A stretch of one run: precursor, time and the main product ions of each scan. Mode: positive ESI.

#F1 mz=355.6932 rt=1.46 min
97.029 [141]; 129.100 [218]; 130.102 [122]; 136.066 [128]; 147.076 [196]; 157.099 [130]; 172.110 [124]; 186.121 [161]; 191.116 [145]; 205.127 [141]; 240.884 [134]; 244.129 [1000]; 256.055 [136]; 285.688 [132]

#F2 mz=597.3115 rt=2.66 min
127.088 [296]; 152.057 [189]; 155.082 [1000]; 224.148 [151]; 252.136 [547]; 253.140 [137]; 349.186 [258]; 423.214 [132]; 466.246 [135]; 471.749 [174]; 520.274 [408]; 520.770 [259]; 521.275 [176]; 597.316 [181]

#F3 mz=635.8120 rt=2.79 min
127.088 [87]; 129.117 [105]; 136.064 [112]; 155.084 [143]; 244.127 [1000]; 245.134 [98]; 354.173 [117]; 372.182 [96]; 387.162 [93]; 434.170 [93]; 498.711 [96]; 522.276 [92]; 558.167 [98]; 597.221 [88]

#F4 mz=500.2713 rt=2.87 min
126.055 [230]; 129.104 [309]; 229.158 [356]; 240.129 [402]; 243.132 [228]; 244.131 [286]; 299.166 [237]; 317.188 [258]; 347.703 [642]; 369.179 [603]; 387.185 [375]; 396.228 [407]; 396.718 [300]; 500.271 [1000]

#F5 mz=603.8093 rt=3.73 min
136.073 [129]; 159.089 [196]; 173.092 [116]; 183.150 [165]; 188.071 [1000]; 189.071 [147]; 201.126 [119]; 205.096 [384]; 206.098 [180]; 227.180 [106]; 231.082 [103]; 258.112 [133]; 263.139 [354]; 528.274 [106]

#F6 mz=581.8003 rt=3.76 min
84.046 [207]; 120.079 [134]; 129.104 [144]; 130.105 [124]; 146.065 [151]; 173.132 [131]; 183.149 [123]; 187.103 [169]; 188.071 [1000]; 198.085 [121]; 205.098 [225]; 229.150 [123]; 312.174 [137]; 530.715 [144]

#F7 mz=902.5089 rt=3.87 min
204.090 [110]; 227.100 [58]; 228.133 [89]; 229.150 [55]; 355.118 [55]; 472.292 [57]; 474.151 [56]; 585.185 [56]; 601.444 [58]; 631.391 [56]; 835.297 [67]; 855.718 [58]; 876.351 [55]; 902.507 [1000]

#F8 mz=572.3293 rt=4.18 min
173.128 [327]; 196.141 [313]; 197.128 [375]; 214.157 [1000]; 224.140 [327]; 225.121 [267]; 242.149 [233]; 268.171 [201]; 294.143 [205]; 312.158 [225]; 554.318 [223]; 563.322 [343]; 563.834 [233]; 564.321 [217]

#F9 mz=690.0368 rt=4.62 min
86.095 [205]; 129.099 [140]; 159.094 [195]; 199.181 [201]; 215.140 [1000]; 227.171 [157]; 229.144 [171]; 231.133 [142]; 264.140 [231]; 357.212 [146]; 486.327 [135]; 532.272 [140]; 585.325 [235]; 634.832 [199]

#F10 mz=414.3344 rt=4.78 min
80.959 [144]; 119.085 [105]; 161.018 [116]; 198.899 [107]; 202.943 [79]; 215.977 [93]; 240.970 [116]; 287.141 [120]; 289.775 [75]; 296.011 [97]; 313.211 [91]; 370.080 [73]; 397.187 [116]; 414.336 [1000]

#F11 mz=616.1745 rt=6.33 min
135.004 [124]; 246.988 [116]; 318.958 [116]; 337.279 [161]; 388.927 [138]; 403.724 [124]; 439.212 [118]; 473.200 [145]; 527.214 [130]; 557.162 [190]; 557.201 [196]; 558.182 [136]; 614.174 [124]; 616.173 [1000]

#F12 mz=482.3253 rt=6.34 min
57.991 [81]; 86.095 [96]; 93.077 [87]; 104.110 [100]; 125.001 [179]; 127.003 [85]; 130.999 [82]; 160.981 [82]; 184.072 [1000]; 185.073 [123]; 294.935 [81]; 339.284 [87]; 397.144 [85]; 464.319 [111]

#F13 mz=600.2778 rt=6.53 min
102.092 [124]; 104.106 [336]; 120.042 [127]; 146.983 [271]; 255.000 [118]; 273.231 [98]; 337.109 [121]; 337.279 [122]; 359.264 [99]; 483.248 [1000]; 484.248 [132]; 502.271 [139]; 542.313 [223]; 550.286 [104]

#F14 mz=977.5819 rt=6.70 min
260.091 [75]; 313.275 [446]; 314.273 [101]; 339.289 [132]; 340.294 [110]; 393.230 [144]; 436.284 [201]; 437.286 [113]; 454.292 [1000]; 455.296 [232]; 457.310 [81]; 499.248 [81]; 524.302 [102]; 568.243 [71]

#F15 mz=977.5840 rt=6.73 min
104.109 [233]; 135.002 [141]; 161.200 [167]; 339.292 [388]; 367.131 [144]; 433.239 [273]; 454.288 [447]; 478.338 [249]; 496.338 [1000]; 496.427 [329]; 497.346 [186]; 518.268 [158]; 518.325 [358]; 519.318 [219]

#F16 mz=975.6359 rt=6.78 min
104.108 [220]; 184.070 [94]; 393.251 [96]; 454.286 [160]; 459.244 [113]; 461.250 [88]; 496.028 [87]; 496.340 [1000]; 496.421 [95]; 497.343 [606]; 518.054 [87]; 518.322 [144]; 519.312 [137]; 951.093 [87]

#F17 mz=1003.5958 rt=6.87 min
184.073 [426]; 216.068 [147]; 339.290 [403]; 462.291 [363]; 463.297 [233]; 480.307 [1000]; 481.309 [499]; 482.310 [243]; 502.287 [156]; 522.354 [643]; 523.354 [207]; 524.274 [297]; 544.337 [155]; 568.261 [220]

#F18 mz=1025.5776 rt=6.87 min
184.075 [168]; 185.080 [156]; 339.295 [181]; 460.277 [210]; 496.337 [161]; 502.290 [912]; 503.284 [397]; 525.284 [154]; 544.334 [1000]; 546.282 [637]; 546.356 [356]; 547.280 [239]; 547.398 [163]; 1023.595 [171]

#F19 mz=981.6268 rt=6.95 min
78.899 [153]; 104.111 [331]; 438.301 [232]; 485.262 [198]; 502.330 [240]; 522.355 [310]; 523.349 [196]; 544.334 [1000]; 545.335 [448]; 546.277 [240]; 546.345 [284]; 547.352 [181]; 560.301 [129]; 637.299 [123]

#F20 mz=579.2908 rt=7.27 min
121.839 [81]; 155.013 [105]; 173.027 [65]; 190.869 [57]; 245.075 [60]; 256.293 [54]; 301.140 [1000]; 302.143 [417]; 303.147 [71]; 304.155 [71]; 319.155 [135]; 320.081 [59]; 416.124 [59]; 497.291 [68]

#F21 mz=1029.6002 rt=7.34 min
275.097 [142]; 343.213 [145]; 461.278 [167]; 464.304 [156]; 504.305 [1000]; 505.307 [349]; 526.288 [206]; 527.291 [151]; 544.249 [147]; 546.357 [223]; 548.299 [484]; 548.366 [252]; 549.297 [319]; 1016.699 [232]

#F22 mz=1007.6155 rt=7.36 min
184.076 [115]; 341.307 [115]; 412.894 [69]; 464.313 [99]; 465.235 [58]; 467.045 [80]; 482.323 [386]; 483.325 [201]; 504.304 [138]; 524.374 [78]; 524.450 [60]; 526.287 [1000]; 527.290 [246]; 650.221 [60]

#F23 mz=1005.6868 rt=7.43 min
104.107 [257]; 105.110 [124]; 184.081 [111]; 371.264 [97]; 401.183 [108]; 418.662 [99]; 451.264 [93]; 487.268 [210]; 488.285 [120]; 524.368 [1000]; 525.380 [479]; 526.291 [190]; 545.753 [129]; 546.349 [309]

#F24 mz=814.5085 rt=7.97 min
146.984 [99]; 167.183 [69]; 172.035 [80]; 184.074 [1000]; 185.077 [150]; 207.998 [316]; 264.266 [104]; 274.096 [69]; 339.291 [109]; 397.113 [71]; 627.539 [86]; 756.536 [142]; 758.518 [86]; 812.533 [84]

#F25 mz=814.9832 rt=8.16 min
184.072 [1000]; 185.078 [112]; 208.000 [263]; 274.093 [121]; 292.109 [167]; 315.008 [116]; 339.292 [111]; 459.046 [102]; 487.266 [102]; 629.566 [224]; 658.245 [109]; 697.519 [149]; 752.142 [121]; 812.544 [198]

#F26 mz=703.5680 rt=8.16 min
135.122 [108]; 158.964 [123]; 162.047 [113]; 184.073 [1000]; 184.104 [109]; 279.269 [95]; 284.956 [96]; 302.072 [111]; 325.194 [111]; 337.105 [95]; 339.287 [208]; 340.293 [118]; 365.285 [95]; 469.191 [93]

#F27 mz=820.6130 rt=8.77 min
86.098 [145]; 184.074 [1000]; 185.075 [332]; 195.003 [140]; 198.978 [138]; 230.062 [138]; 319.238 [149]; 377.120 [158]; 407.255 [134]; 442.272 [149]; 547.743 [140]; 580.607 [143]; 617.364 [140]; 638.580 [140]

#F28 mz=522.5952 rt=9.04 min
54.985 [105]; 98.985 [105]; 99.040 [107]; 143.017 [129]; 184.070 [93]; 201.143 [93]; 209.120 [97]; 221.082 [138]; 327.222 [170]; 425.281 [129]; 465.886 [100]; 520.254 [95]; 520.342 [107]; 522.593 [1000]

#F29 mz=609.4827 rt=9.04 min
162.054 [101]; 184.079 [96]; 204.075 [101]; 281.047 [93]; 282.308 [101]; 286.145 [130]; 294.153 [112]; 327.227 [1000]; 327.309 [90]; 328.228 [145]; 329.229 [105]; 345.232 [110]; 362.779 [98]; 385.251 [90]

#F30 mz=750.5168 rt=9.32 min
133.085 [224]; 144.079 [170]; 147.104 [162]; 184.072 [1000]; 361.271 [409]; 363.285 [181]; 561.516 [168]; 605.544 [485]; 606.551 [282]; 607.546 [164]; 695.460 [179]; 742.009 [172]; 748.584 [177]; 750.522 [224]

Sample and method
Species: Homo sapiens
Acquired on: maXis
Run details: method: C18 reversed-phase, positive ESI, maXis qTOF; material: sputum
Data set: Cross Sectional CF Sputum Samples
Repository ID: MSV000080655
